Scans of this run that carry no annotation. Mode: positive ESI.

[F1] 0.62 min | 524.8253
| m/z | rel. int. |
|---|---|
| 90.9772 | 10 |
| 93.8670 | 1 |
| 144.1517 | 1 |
| 158.9532 | 1 |
| 158.9640 | 7 |
| 184.8891 | 100 |
| 209.7996 | 1 |
| 226.9516 | 7 |
| 252.8498 | 2 |
| 252.8763 | 43 |
| 320.8639 | 15 |
| 324.8695 | 2 |
| 388.8534 | 2 |
| 392.9991 | 1 |
| 438.8302 | 4 |
| 456.7071 | 1 |
| 460.8108 | 5 |

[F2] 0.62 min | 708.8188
| m/z | rel. int. |
|---|---|
| 90.9772 | 5 |
| 158.9636 | 3 |
| 164.9205 | 42 |
| 226.9510 | 4 |
| 232.9080 | 100 |
| 254.8996 | 1 |
| 300.8953 | 90 |
| 322.8644 | 1 |
| 362.8591 | 4 |
| 368.8831 | 44 |
| 390.8497 | 1 |
| 436.8705 | 37 |
| 436.9312 | 2 |
| 504.8588 | 10 |
| 572.8373 | 1 |

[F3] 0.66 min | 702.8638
| m/z | rel. int. |
|---|---|
| 90.9772 | 37 |
| 158.9642 | 48 |
| 226.9515 | 100 |
| 294.9388 | 5 |
| 362.9263 | 21 |
| 430.9140 | 6 |

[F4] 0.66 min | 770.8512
| m/z | rel. int. |
|---|---|
| 90.9772 | 35 |
| 158.9642 | 46 |
| 226.9516 | 100 |
| 294.9386 | 5 |
| 362.9263 | 25 |
| 430.9139 | 13 |

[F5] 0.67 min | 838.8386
| m/z | rel. int. |
|---|---|
| 90.9772 | 29 |
| 158.9642 | 44 |
| 226.9516 | 100 |
| 294.9387 | 5 |
| 362.9264 | 29 |
| 430.9141 | 25 |
| 498.9013 | 3 |

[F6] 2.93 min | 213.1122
| m/z | rel. int. |
|---|---|
| 91.0544 | 14 |
| 93.0705 | 24 |
| 105.0703 | 19 |
| 107.0860 | 73 |
| 109.0652 | 15 |
| 121.1016 | 16 |
| 131.0858 | 30 |
| 135.0806 | 30 |
| 149.0962 | 40 |
| 151.0755 | 26 |
| 153.0655 | 28 |
| 153.0909 | 16 |
| 159.0806 | 20 |
| 168.1019 | 24 |
| 177.0911 | 100 |
| 195.1011 | 49 |
| 196.0967 | 17 |
| 213.1108 | 85 |

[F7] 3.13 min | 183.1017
| m/z | rel. int. |
|---|---|
| 93.0704 | 19 |
| 95.0861 | 26 |
| 97.0653 | 24 |
| 99.0446 | 100 |
| 113.9640 | 62 |
| 119.0859 | 18 |
| 123.0807 | 50 |
| 124.0760 | 54 |
| 125.0599 | 67 |
| 127.0755 | 18 |
| 131.9744 | 38 |
| 137.0962 | 44 |
| 147.0806 | 21 |
| 155.1067 | 31 |
| 159.9693 | 25 |
| 165.0910 | 63 |
| 166.0863 | 21 |
| 183.1005 | 62 |

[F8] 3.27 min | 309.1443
| m/z | rel. int. |
|---|---|
| 124.0760 | 6 |
| 140.0708 | 6 |
| 152.0711 | 6 |
| 154.0866 | 6 |
| 204.1016 | 4 |
| 221.1301 | 6 |
| 246.1130 | 7 |
| 249.1259 | 9 |
| 259.1074 | 5 |
| 263.1390 | 6 |
| 264.1201 | 10 |
| 273.1237 | 8 |
| 274.1080 | 5 |
| 277.1182 | 22 |
| 291.1338 | 38 |
| 291.1694 | 8 |
| 292.1176 | 7 |
| 309.1419 | 100 |

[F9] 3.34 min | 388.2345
| m/z | rel. int. |
|---|---|
| 89.0410 | 22 |
| 89.0603 | 9 |
| 112.0568 | 5 |
| 114.0601 | 3 |
| 115.0564 | 100 |
| 117.0915 | 2 |
| 133.0668 | 38 |
| 133.0856 | 6 |
| 158.0861 | 3 |
| 159.0823 | 98 |
| 177.0932 | 4 |
| 203.1086 | 43 |
| 205.0588 | 2 |
| 247.1345 | 13 |
| 335.1135 | 2 |
| 335.1497 | 3 |
| 335.1874 | 5 |
| 353.1986 | 2 |

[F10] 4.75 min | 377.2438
| m/z | rel. int. |
|---|---|
| 85.0403 | 9 |
| 93.0704 | 8 |
| 105.0704 | 13 |
| 107.0860 | 22 |
| 122.0966 | 39 |
| 133.1013 | 10 |
| 135.0806 | 41 |
| 146.0968 | 13 |
| 149.0961 | 12 |
| 161.0962 | 13 |
| 164.1080 | 10 |
| 176.1073 | 28 |
| 188.1066 | 11 |
| 205.1337 | 100 |
| 223.1446 | 43 |
| 345.1448 | 12 |
| 359.2326 | 27 |
| 377.2475 | 93 |

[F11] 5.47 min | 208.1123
| m/z | rel. int. |
|---|---|
| 84.9604 | 84 |
| 101.0602 | 3 |
| 102.9707 | 24 |
| 120.9812 | 15 |
| 125.9865 | 14 |
| 138.9917 | 3 |
| 143.9970 | 44 |
| 149.0598 | 1 |
| 162.0075 | 6 |
| 167.0129 | 10 |
| 208.1124 | 100 |

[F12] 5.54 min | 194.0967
| m/z | rel. int. |
|---|---|
| 107.0496 | 1 |
| 135.0443 | 10 |
| 179.1304 | 1 |
| 194.0963 | 100 |

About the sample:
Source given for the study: environmental samples
Acquired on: Q Exactive
Run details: material: seawater dissolved organic matter; method: acidic mobile phase; setting: surface seawater, pier
Title: 2D-DOM I
Keywords: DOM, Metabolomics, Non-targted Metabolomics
